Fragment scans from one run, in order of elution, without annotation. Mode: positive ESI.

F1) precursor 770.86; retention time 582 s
msms <- data.frame(mzs = c(158.96, 164.01, 184.07, 226.95, 294.94, 362.93, 430.92, 702.87, 729.48, 768.49),
  intensities = c(34, 65, 81, 100, 34, 70, 52, 18, 46, 21))

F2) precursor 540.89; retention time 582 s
msms <- data.frame(mzs = c(123.04, 129.99, 135.00, 147.04, 158.97, 161.05, 200.95, 201.95, 226.96, 301.92),
  intensities = c(24, 26, 26, 25, 23, 23, 100, 36, 33, 28))

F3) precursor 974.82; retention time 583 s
msms <- data.frame(mzs = c(162.05, 217.93, 362.92, 431.92, 447.13, 498.91, 499.91, 566.88, 725.56, 869.66),
  intensities = c(57, 53, 83, 65, 55, 76, 57, 100, 56, 60))

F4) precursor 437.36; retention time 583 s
msms <- data.frame(mzs = c(150.13, 184.07, 212.11, 222.91, 240.92, 299.16, 306.85, 314.35, 435.29, 437.24),
  intensities = c(40, 44, 37, 46, 45, 49, 42, 44, 41, 100))

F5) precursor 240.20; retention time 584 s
msms <- data.frame(mzs = c(95.09, 106.08, 125.10, 151.10, 173.12, 185.10, 197.11, 228.04, 238.17, 240.18),
  intensities = c(62, 50, 100, 42, 50, 62, 43, 48, 35, 45))

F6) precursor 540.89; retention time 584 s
msms <- data.frame(mzs = c(129.99, 167.02, 200.95, 226.95, 237.11, 270.98, 330.90, 339.11, 406.37, 460.86),
  intensities = c(27, 24, 100, 28, 31, 29, 22, 24, 29, 22))

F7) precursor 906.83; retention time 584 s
msms <- data.frame(mzs = c(184.07, 226.96, 341.28, 362.92, 363.94, 430.92, 498.90, 566.89, 796.89, 906.73),
  intensities = c(36, 88, 45, 85, 36, 100, 75, 48, 37, 41))

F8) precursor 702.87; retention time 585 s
msms <- data.frame(mzs = c(124.90, 158.96, 184.07, 186.08, 226.95, 294.94, 362.92, 482.27, 588.83, 699.47),
  intensities = c(9, 11, 97, 11, 100, 21, 36, 10, 11, 10))

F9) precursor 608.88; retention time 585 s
msms <- data.frame(mzs = c(130.01, 158.96, 194.09, 200.95, 270.98, 301.25, 336.93, 386.17, 404.91, 606.40),
  intensities = c(12, 20, 11, 100, 21, 11, 14, 12, 12, 17))

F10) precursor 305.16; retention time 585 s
msms <- data.frame(mzs = c(60.93, 91.05, 92.75, 212.24, 214.24, 261.13, 288.19, 305.16, 305.20, 305.31),
  intensities = c(4, 46, 28, 100, 33, 34, 67, 84, 30, 7))

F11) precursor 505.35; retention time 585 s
msms <- data.frame(mzs = c(127.11, 163.07, 174.13, 231.10, 324.87, 357.20, 400.88, 437.36, 503.36, 503.49),
  intensities = c(44, 36, 35, 37, 43, 44, 41, 100, 41, 39))

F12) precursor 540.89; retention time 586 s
msms <- data.frame(mzs = c(135.01, 136.01, 158.97, 200.95, 244.89, 270.98, 285.10, 378.92, 390.84, 480.27),
  intensities = c(37, 20, 20, 100, 22, 24, 20, 22, 23, 20))

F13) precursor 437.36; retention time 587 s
msms <- data.frame(mzs = c(106.95, 157.01, 181.08, 322.85, 329.25, 357.14, 402.69, 435.28, 437.19, 437.25),
  intensities = c(41, 46, 49, 41, 40, 42, 39, 41, 37, 100))

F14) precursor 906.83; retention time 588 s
msms <- data.frame(mzs = c(226.95, 265.97, 362.93, 430.92, 566.88, 620.79, 702.87, 722.31, 768.49, 836.66),
  intensities = c(72, 37, 54, 100, 53, 29, 31, 32, 31, 32))

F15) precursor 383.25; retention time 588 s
msms <- data.frame(mzs = c(215.08, 231.12, 244.12, 261.15, 271.15, 315.21, 317.21, 341.36, 342.22, 344.23),
  intensities = c(40, 46, 37, 40, 38, 100, 60, 45, 69, 36))

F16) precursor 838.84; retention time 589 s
msms <- data.frame(mzs = c(226.96, 283.93, 294.94, 358.75, 362.93, 367.37, 430.92, 521.36, 566.89, 835.66),
  intensities = c(100, 29, 58, 29, 68, 27, 63, 32, 47, 32))

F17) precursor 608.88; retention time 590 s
msms <- data.frame(mzs = c(158.97, 165.17, 200.95, 202.99, 226.95, 265.97, 270.98, 336.93, 590.62, 606.56),
  intensities = c(23, 15, 100, 15, 23, 24, 16, 34, 14, 15))

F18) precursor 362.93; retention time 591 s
msms <- data.frame(mzs = c(90.98, 114.09, 158.96, 182.90, 226.95, 230.06, 277.14, 305.13, 345.20, 363.24),
  intensities = c(22, 21, 100, 21, 19, 19, 24, 20, 24, 20))

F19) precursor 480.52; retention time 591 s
msms <- data.frame(mzs = c(135.01, 144.93, 155.01, 164.94, 228.22, 256.27, 258.28, 300.88, 326.35, 480.52),
  intensities = c(9, 9, 9, 11, 11, 12, 10, 10, 9, 100))

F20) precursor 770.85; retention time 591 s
msms <- data.frame(mzs = c(135.00, 184.07, 226.95, 294.94, 361.27, 362.93, 430.92, 729.49, 770.51, 770.61),
  intensities = c(19, 19, 100, 28, 12, 32, 20, 14, 13, 17))

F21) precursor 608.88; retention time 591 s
msms <- data.frame(mzs = c(129.99, 200.95, 201.96, 226.96, 265.96, 270.98, 276.94, 331.88, 336.93, 447.89),
  intensities = c(20, 100, 17, 29, 28, 22, 17, 23, 31, 17))

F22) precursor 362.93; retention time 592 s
msms <- data.frame(mzs = c(44.91, 90.98, 149.13, 158.96, 230.05, 282.87, 286.14, 346.17, 348.19, 363.26),
  intensities = c(34, 38, 34, 100, 36, 36, 36, 35, 33, 97))

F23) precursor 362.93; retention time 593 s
msms <- data.frame(mzs = c(149.12, 158.96, 161.02, 184.08, 226.95, 232.05, 240.06, 293.13, 300.89, 363.24),
  intensities = c(28, 100, 37, 29, 30, 27, 26, 33, 29, 87))

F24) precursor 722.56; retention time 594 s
msms <- data.frame(mzs = c(185.08, 226.96, 361.27, 362.94, 447.91, 494.19, 610.81, 635.79, 666.48, 722.54),
  intensities = c(37, 60, 52, 36, 93, 38, 36, 37, 50, 100))

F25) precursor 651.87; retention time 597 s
msms <- data.frame(mzs = c(158.97, 226.95, 230.92, 242.92, 244.98, 270.99, 282.33, 314.91, 379.73, 406.83),
  intensities = c(58, 100, 35, 51, 46, 45, 38, 36, 37, 35))

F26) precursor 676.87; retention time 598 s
msms <- data.frame(mzs = c(184.07, 197.98, 200.95, 226.95, 265.96, 329.25, 336.93, 430.91, 460.84, 482.21),
  intensities = c(28, 25, 100, 47, 42, 22, 69, 26, 23, 27))

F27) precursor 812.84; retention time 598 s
msms <- data.frame(mzs = c(150.13, 184.08, 226.95, 336.94, 362.93, 404.92, 561.79, 751.54, 810.59, 810.60),
  intensities = c(24, 100, 34, 50, 23, 24, 19, 24, 23, 18))

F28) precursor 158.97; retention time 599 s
msms <- data.frame(mzs = c(91.06, 103.96, 113.04, 120.08, 143.07, 145.08, 146.09),
  intensities = c(35, 43, 5, 29, 54, 56, 100))

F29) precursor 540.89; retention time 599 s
msms <- data.frame(mzs = c(136.01, 136.86, 200.95, 202.96, 231.02, 264.27, 276.10, 295.10, 366.90, 537.59),
  intensities = c(16, 21, 100, 18, 15, 33, 16, 18, 18, 18))

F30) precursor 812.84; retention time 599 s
msms <- data.frame(mzs = c(150.13, 184.08, 185.08, 208.00, 226.95, 243.96, 404.91, 472.90, 626.53, 810.59),
  intensities = c(87, 100, 45, 65, 62, 48, 69, 59, 48, 55))

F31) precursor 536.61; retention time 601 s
msms <- data.frame(mzs = c(127.11, 130.99, 158.96, 197.99, 270.31, 271.16, 296.33, 348.16, 533.41, 536.60),
  intensities = c(17, 16, 19, 19, 15, 20, 16, 16, 17, 100))

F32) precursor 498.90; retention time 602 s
msms <- data.frame(mzs = c(121.07, 144.93, 158.64, 158.96, 162.94, 172.12, 226.95, 227.96, 294.94, 322.87),
  intensities = c(10, 9, 9, 100, 9, 9, 52, 9, 9, 19))

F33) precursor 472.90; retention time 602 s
msms <- data.frame(mzs = c(113.07, 129.99, 132.99, 200.95, 226.95, 360.32, 398.15, 431.19, 471.27, 471.33),
  intensities = c(24, 20, 26, 100, 21, 20, 21, 21, 20, 27))

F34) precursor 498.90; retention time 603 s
msms <- data.frame(mzs = c(90.98, 123.04, 158.96, 159.97, 162.94, 226.95, 227.00, 259.29, 303.19, 496.55),
  intensities = c(18, 8, 100, 16, 15, 48, 8, 7, 8, 19))

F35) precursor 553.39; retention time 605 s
msms <- data.frame(mzs = c(193.09, 216.93, 313.18, 314.19, 373.15, 404.03, 550.63, 551.36, 551.63, 553.39),
  intensities = c(34, 44, 100, 58, 30, 32, 71, 40, 67, 30))

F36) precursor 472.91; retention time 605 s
msms <- data.frame(mzs = c(123.04, 135.00, 158.97, 162.94, 200.95, 226.95, 240.93, 419.22, 441.78, 471.34),
  intensities = c(37, 100, 72, 41, 45, 35, 34, 34, 32, 39))

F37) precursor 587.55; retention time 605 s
msms <- data.frame(mzs = c(158.97, 176.93, 221.16, 226.96, 329.24, 404.91, 429.87, 527.38, 564.00, 587.55),
  intensities = c(22, 23, 26, 22, 22, 26, 24, 22, 22, 100))

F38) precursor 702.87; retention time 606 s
msms <- data.frame(mzs = c(125.00, 158.97, 159.96, 184.07, 226.95, 227.96, 294.94, 337.28, 362.93, 430.91),
  intensities = c(9, 19, 8, 61, 100, 9, 18, 11, 29, 12))

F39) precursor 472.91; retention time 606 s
msms <- data.frame(mzs = c(90.98, 135.01, 158.96, 197.97, 200.95, 221.97, 279.16, 470.40, 471.33, 471.40),
  intensities = c(50, 100, 42, 36, 36, 35, 35, 33, 31, 34))

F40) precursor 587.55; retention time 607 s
msms <- data.frame(mzs = c(132.98, 158.96, 175.95, 181.08, 270.98, 366.90, 420.86, 545.53, 554.80, 587.55),
  intensities = c(14, 16, 16, 21, 18, 30, 19, 18, 19, 100))

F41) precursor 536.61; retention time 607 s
msms <- data.frame(mzs = c(129.99, 226.95, 299.30, 332.26, 417.21, 472.33, 536.51, 536.58, 536.62, 536.96),
  intensities = c(17, 24, 13, 15, 15, 15, 14, 69, 100, 14))

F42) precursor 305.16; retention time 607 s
msms <- data.frame(mzs = c(91.06, 135.10, 137.01, 212.24, 247.13, 290.18, 291.14, 303.15, 305.17),
  intensities = c(90, 49, 37, 100, 42, 43, 34, 48, 83))

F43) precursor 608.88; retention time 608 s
msms <- data.frame(mzs = c(122.03, 158.97, 200.95, 201.96, 270.97, 271.11, 336.93, 485.26, 540.34, 608.74),
  intensities = c(23, 21, 100, 38, 21, 23, 74, 23, 22, 19))

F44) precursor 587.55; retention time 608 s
msms <- data.frame(mzs = c(158.97, 173.08, 200.95, 244.93, 264.97, 265.97, 266.11, 318.96, 518.85, 587.55),
  intensities = c(40, 16, 17, 17, 16, 18, 22, 16, 16, 100))

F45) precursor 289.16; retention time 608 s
msms <- data.frame(mzs = c(72.04, 139.92, 150.99, 151.13, 175.06, 222.91, 289.20),
  intensities = c(10, 100, 73, 92, 82, 68, 77))

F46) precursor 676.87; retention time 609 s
msms <- data.frame(mzs = c(200.95, 226.96, 265.96, 268.96, 270.98, 336.93, 404.92, 406.96, 472.91, 643.91),
  intensities = c(55, 56, 44, 43, 77, 100, 85, 49, 77, 35))

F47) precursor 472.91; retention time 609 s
msms <- data.frame(mzs = c(135.01, 158.03, 172.12, 200.95, 203.10, 268.02, 315.01, 383.29, 457.33, 470.34),
  intensities = c(100, 67, 58, 51, 56, 48, 52, 49, 51, 55))

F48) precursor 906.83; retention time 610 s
msms <- data.frame(mzs = c(200.95, 226.95, 362.93, 430.92, 498.91, 566.07, 658.78, 705.29, 719.31, 834.72),
  intensities = c(31, 46, 50, 97, 100, 34, 37, 33, 35, 35))

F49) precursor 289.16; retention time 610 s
msms <- data.frame(mzs = c(150.99, 151.12, 175.07, 261.13, 265.04, 267.05, 270.27, 276.17, 289.19),
  intensities = c(52, 100, 68, 44, 73, 81, 39, 81, 47))

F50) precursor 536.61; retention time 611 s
msms <- data.frame(mzs = c(129.99, 158.97, 173.09, 174.95, 194.12, 197.98, 265.97, 326.98, 482.52, 536.61),
  intensities = c(43, 24, 13, 16, 14, 23, 23, 14, 23, 100))

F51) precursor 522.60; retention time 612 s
msms <- data.frame(mzs = c(206.93, 226.96, 275.17, 282.32, 316.29, 385.18, 507.36, 519.40, 522.31, 522.60),
  intensities = c(12, 12, 13, 11, 13, 13, 13, 16, 12, 100))

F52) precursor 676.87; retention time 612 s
msms <- data.frame(mzs = c(200.96, 201.96, 226.95, 295.20, 336.93, 338.95, 401.94, 404.92, 429.87, 472.91),
  intensities = c(34, 24, 43, 26, 100, 27, 39, 64, 20, 59))

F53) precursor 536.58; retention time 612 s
msms <- data.frame(mzs = c(129.98, 158.97, 254.29, 265.96, 320.13, 411.63, 416.87, 533.38, 534.42, 536.58),
  intensities = c(35, 34, 19, 19, 19, 21, 20, 22, 19, 100))

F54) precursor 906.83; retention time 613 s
msms <- data.frame(mzs = c(185.08, 200.96, 226.95, 362.93, 430.91, 498.90, 566.89, 634.88, 703.43, 768.60),
  intensities = c(25, 26, 49, 77, 100, 94, 39, 28, 27, 29))

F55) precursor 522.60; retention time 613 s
msms <- data.frame(mzs = c(135.00, 230.93, 252.88, 274.16, 323.87, 340.92, 483.34, 492.55, 522.37, 522.60),
  intensities = c(13, 9, 10, 10, 8, 10, 8, 8, 9, 100))

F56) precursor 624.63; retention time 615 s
msms <- data.frame(mzs = c(141.96, 158.97, 200.95, 216.92, 226.95, 309.18, 311.30, 340.35, 492.82, 624.63),
  intensities = c(21, 31, 36, 28, 34, 26, 26, 24, 23, 100))

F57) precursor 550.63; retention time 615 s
msms <- data.frame(mzs = c(158.96, 163.11, 177.09, 237.14, 243.95, 278.15, 298.87, 483.12, 548.50, 550.63),
  intensities = c(24, 15, 14, 15, 12, 15, 15, 15, 14, 100))

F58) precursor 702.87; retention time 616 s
msms <- data.frame(mzs = c(158.97, 184.08, 226.95, 294.94, 337.28, 338.28, 339.29, 362.93, 430.92, 642.58),
  intensities = c(17, 48, 100, 11, 17, 8, 9, 33, 8, 7))

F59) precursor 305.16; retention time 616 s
msms <- data.frame(mzs = c(91.05, 91.42, 91.77, 102.90, 212.24, 276.16, 305.16, 305.21, 305.30),
  intensities = c(87, 25, 5, 5, 100, 38, 68, 46, 34))

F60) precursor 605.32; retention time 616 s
msms <- data.frame(mzs = c(158.96, 213.18, 223.05, 226.95, 271.21, 279.12, 280.12, 297.13, 335.18, 605.32),
  intensities = c(48, 27, 42, 28, 52, 79, 26, 30, 100, 26))

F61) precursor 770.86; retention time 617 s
msms <- data.frame(mzs = c(158.96, 164.01, 184.07, 226.95, 362.93, 430.92, 598.82, 731.50, 768.58, 770.49),
  intensities = c(12, 22, 38, 100, 60, 38, 10, 15, 11, 11))

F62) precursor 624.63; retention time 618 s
msms <- data.frame(mzs = c(158.97, 200.95, 216.92, 226.95, 236.22, 265.27, 311.29, 330.89, 340.35, 624.63),
  intensities = c(33, 26, 22, 27, 14, 15, 45, 16, 53, 100))

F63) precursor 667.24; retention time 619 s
msms <- data.frame(mzs = c(158.96, 226.95, 331.23, 362.93, 465.21, 495.26, 498.89, 573.83, 577.36, 664.96),
  intensities = c(72, 100, 78, 68, 71, 69, 66, 91, 75, 69))

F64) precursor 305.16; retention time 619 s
msms <- data.frame(mzs = c(91.05, 100.08, 159.11, 199.14, 212.24, 262.15, 263.16, 303.14, 305.16, 305.21),
  intensities = c(39, 33, 27, 31, 31, 29, 29, 42, 100, 24))

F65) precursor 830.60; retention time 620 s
msms <- data.frame(mzs = c(150.13, 151.13, 184.07, 200.95, 226.95, 270.99, 294.95, 430.92, 636.30, 790.12),
  intensities = c(100, 17, 8, 9, 16, 8, 6, 8, 5, 6))

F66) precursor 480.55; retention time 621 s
msms <- data.frame(mzs = c(140.96, 162.95, 222.15, 228.27, 230.94, 242.30, 277.42, 478.22, 480.48, 480.55),
  intensities = c(9, 6, 6, 6, 6, 5, 5, 6, 6, 100))

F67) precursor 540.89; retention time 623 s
msms <- data.frame(mzs = c(150.13, 153.02, 197.99, 200.95, 268.95, 299.12, 331.90, 537.63, 537.83, 538.56),
  intensities = c(16, 14, 14, 100, 14, 18, 15, 20, 13, 22))

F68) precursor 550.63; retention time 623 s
msms <- data.frame(mzs = c(197.97, 200.95, 226.95, 230.94, 265.96, 282.32, 313.18, 374.20, 413.26, 550.63),
  intensities = c(14, 11, 19, 12, 12, 12, 19, 13, 12, 100))

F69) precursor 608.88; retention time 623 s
msms <- data.frame(mzs = c(125.02, 132.99, 137.01, 200.95, 226.95, 283.25, 336.93, 468.80, 470.85, 607.36),
  intensities = c(19, 22, 18, 100, 49, 21, 32, 21, 21, 20))

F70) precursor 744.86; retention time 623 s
msms <- data.frame(mzs = c(158.97, 200.95, 226.95, 265.96, 270.98, 336.93, 406.95, 472.92, 742.57, 744.51),
  intensities = c(48, 98, 100, 59, 41, 65, 84, 39, 35, 35))

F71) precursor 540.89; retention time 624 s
msms <- data.frame(mzs = c(129.99, 135.01, 158.97, 197.98, 200.95, 221.15, 268.95, 270.98, 362.88, 492.55),
  intensities = c(25, 42, 34, 28, 100, 28, 25, 24, 33, 37))

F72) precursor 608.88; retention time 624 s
msms <- data.frame(mzs = c(199.98, 200.95, 216.93, 226.95, 270.98, 310.93, 461.84, 492.87, 576.39, 590.73),
  intensities = c(18, 100, 13, 35, 29, 13, 13, 13, 15, 15))

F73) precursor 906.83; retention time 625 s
msms <- data.frame(mzs = c(226.95, 253.15, 362.94, 430.92, 469.28, 498.91, 500.91, 566.90, 634.88, 752.79),
  intensities = c(70, 30, 66, 83, 33, 100, 30, 42, 33, 48))

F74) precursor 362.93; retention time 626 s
msms <- data.frame(mzs = c(90.98, 103.01, 158.97, 167.06, 186.16, 226.95, 240.06, 307.12, 345.23, 363.25),
  intensities = c(40, 17, 100, 23, 28, 49, 19, 21, 17, 62))

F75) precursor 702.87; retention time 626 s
msms <- data.frame(mzs = c(158.96, 184.07, 185.08, 200.96, 226.95, 227.95, 294.94, 337.27, 362.93, 364.26),
  intensities = c(14, 22, 7, 10, 100, 8, 11, 8, 36, 10))

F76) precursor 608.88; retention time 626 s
msms <- data.frame(mzs = c(173.12, 200.95, 201.96, 202.96, 226.95, 265.96, 270.98, 336.93, 406.18, 418.26),
  intensities = c(13, 100, 12, 13, 18, 13, 19, 22, 15, 13))

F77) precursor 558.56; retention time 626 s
msms <- data.frame(mzs = c(158.97, 200.95, 216.92, 226.95, 242.92, 285.93, 308.91, 349.16, 350.90, 558.57),
  intensities = c(54, 41, 53, 40, 43, 40, 40, 42, 43, 100))

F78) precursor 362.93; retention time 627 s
msms <- data.frame(mzs = c(90.98, 158.96, 167.15, 199.03, 205.08, 226.98, 230.06, 240.06, 363.16, 363.25),
  intensities = c(18, 100, 27, 22, 22, 22, 18, 23, 19, 31))

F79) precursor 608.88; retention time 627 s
msms <- data.frame(mzs = c(129.99, 158.96, 200.95, 226.95, 265.96, 270.98, 336.93, 577.39, 606.40, 606.61),
  intensities = c(14, 12, 100, 38, 13, 21, 22, 13, 20, 13))

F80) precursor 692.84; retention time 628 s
msms <- data.frame(mzs = c(184.08, 216.92, 218.92, 226.95, 235.13, 352.90, 362.93, 420.90, 502.88, 689.53),
  intensities = c(44, 50, 56, 100, 45, 44, 56, 51, 47, 58))

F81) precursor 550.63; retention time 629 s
msms <- data.frame(mzs = c(123.04, 150.13, 158.96, 195.10, 226.95, 230.94, 247.13, 270.28, 333.29, 550.63),
  intensities = c(13, 13, 13, 13, 14, 13, 13, 12, 14, 100))

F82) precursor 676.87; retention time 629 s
msms <- data.frame(mzs = c(132.99, 135.00, 136.00, 158.97, 200.95, 200.98, 265.97, 404.92, 451.89, 523.28),
  intensities = c(11, 10, 11, 28, 100, 10, 10, 19, 10, 11))

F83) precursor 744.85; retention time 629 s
msms <- data.frame(mzs = c(184.07, 200.95, 226.95, 265.97, 269.96, 270.98, 295.05, 336.93, 525.76, 684.50),
  intensities = c(39, 100, 73, 58, 33, 48, 40, 69, 34, 40))

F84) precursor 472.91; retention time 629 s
msms <- data.frame(mzs = c(135.00, 191.33, 200.95, 208.22, 223.97, 239.96, 270.98, 336.93, 380.87, 471.32),
  intensities = c(25, 9, 100, 10, 10, 11, 10, 11, 9, 16))

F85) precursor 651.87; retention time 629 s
msms <- data.frame(mzs = c(158.97, 226.95, 227.96, 243.94, 282.32, 293.14, 336.95, 408.92, 649.57, 651.70),
  intensities = c(48, 100, 35, 47, 42, 32, 32, 35, 45, 32))

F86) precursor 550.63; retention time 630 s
msms <- data.frame(mzs = c(249.15, 270.32, 276.94, 401.20, 415.19, 496.55, 515.79, 548.85, 550.38, 550.63),
  intensities = c(13, 13, 14, 13, 13, 13, 13, 14, 13, 100))

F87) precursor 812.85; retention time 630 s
msms <- data.frame(mzs = c(185.07, 226.95, 336.92, 350.33, 362.93, 381.32, 401.94, 405.92, 675.79, 809.60),
  intensities = c(29, 100, 42, 29, 43, 31, 30, 41, 33, 35))

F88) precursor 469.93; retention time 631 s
msms <- data.frame(mzs = c(129.99, 197.98, 200.95, 262.98, 329.17, 361.16, 400.25, 401.26, 413.25, 428.34),
  intensities = c(74, 100, 68, 41, 37, 35, 45, 38, 47, 46))

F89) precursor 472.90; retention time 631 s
msms <- data.frame(mzs = c(129.98, 132.98, 135.00, 172.12, 187.95, 200.95, 416.14, 470.26, 470.53, 471.34),
  intensities = c(41, 33, 100, 30, 31, 58, 31, 30, 42, 82))

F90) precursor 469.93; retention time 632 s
msms <- data.frame(mzs = c(129.99, 132.00, 132.99, 155.07, 158.96, 197.98, 200.96, 262.90, 265.96, 467.56),
  intensities = c(100, 17, 14, 15, 33, 14, 40, 14, 20, 17))

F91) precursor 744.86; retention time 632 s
msms <- data.frame(mzs = c(184.08, 200.95, 226.96, 235.18, 265.96, 270.98, 333.95, 336.93, 362.93, 401.94),
  intensities = c(27, 52, 36, 21, 44, 40, 32, 100, 30, 37))

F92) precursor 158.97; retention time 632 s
msms <- data.frame(mzs = c(115.05, 116.06, 144.08, 145.08, 146.09, 157.09),
  intensities = c(38, 47, 24, 46, 100, 40))

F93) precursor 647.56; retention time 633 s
msms <- data.frame(mzs = c(137.06, 170.96, 200.95, 264.27, 330.89, 340.38, 376.88, 420.84, 647.44, 647.56),
  intensities = c(51, 40, 96, 55, 72, 40, 39, 46, 44, 100))

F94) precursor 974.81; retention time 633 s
msms <- data.frame(mzs = c(275.12, 350.31, 362.93, 430.92, 498.91, 566.89, 634.87, 702.86, 863.65, 879.82),
  intensities = c(33, 31, 44, 100, 76, 72, 60, 49, 33, 33))

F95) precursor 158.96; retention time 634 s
msms <- data.frame(mzs = c(115.06, 118.07, 131.07, 132.08, 145.07, 146.08, 157.08),
  intensities = c(22, 40, 38, 35, 62, 100, 26))

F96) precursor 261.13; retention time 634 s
msms <- data.frame(mzs = c(146.10, 148.07, 150.13, 158.07, 243.15, 261.14),
  intensities = c(55, 38, 38, 46, 49, 100))

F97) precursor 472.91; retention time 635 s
msms <- data.frame(mzs = c(128.14, 129.99, 135.00, 150.13, 174.96, 175.12, 184.90, 200.95, 238.02, 471.34),
  intensities = c(38, 88, 100, 38, 37, 40, 39, 57, 41, 44))

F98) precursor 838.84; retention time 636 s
msms <- data.frame(mzs = c(107.97, 226.95, 362.93, 429.05, 430.13, 430.91, 431.92, 498.90, 615.99, 771.53),
  intensities = c(14, 80, 100, 15, 12, 46, 12, 37, 13, 14))

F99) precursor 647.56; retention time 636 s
msms <- data.frame(mzs = c(47.01, 200.95, 226.96, 262.26, 308.91, 362.94, 380.23, 443.93, 647.56, 647.67),
  intensities = c(13, 17, 11, 8, 9, 7, 7, 12, 100, 7))

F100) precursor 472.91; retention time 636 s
msms <- data.frame(mzs = c(121.01, 123.05, 130.99, 134.02, 135.00, 171.07, 200.95, 268.94, 296.12, 471.33),
  intensities = c(52, 51, 51, 41, 100, 43, 41, 41, 46, 65))

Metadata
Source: Homo sapiens
Acquired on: maXis
Study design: Mucus samples from cystic fibrosis patients (paired lung and sinus), non-CF sinusitis patients and healthy controls were profiled by LC-MS/MS. The design allows comparing sample site (lung vs sinus) within patients.
Preparation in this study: Mucus samples analysed by UPLC-MS/MS on a maXis QTOF instrument.
Material: lung mucus (sputum)
Dataset: CF sinusitis samples
Keywords: cystic fibrosis, sinusitis, sputum
Accession: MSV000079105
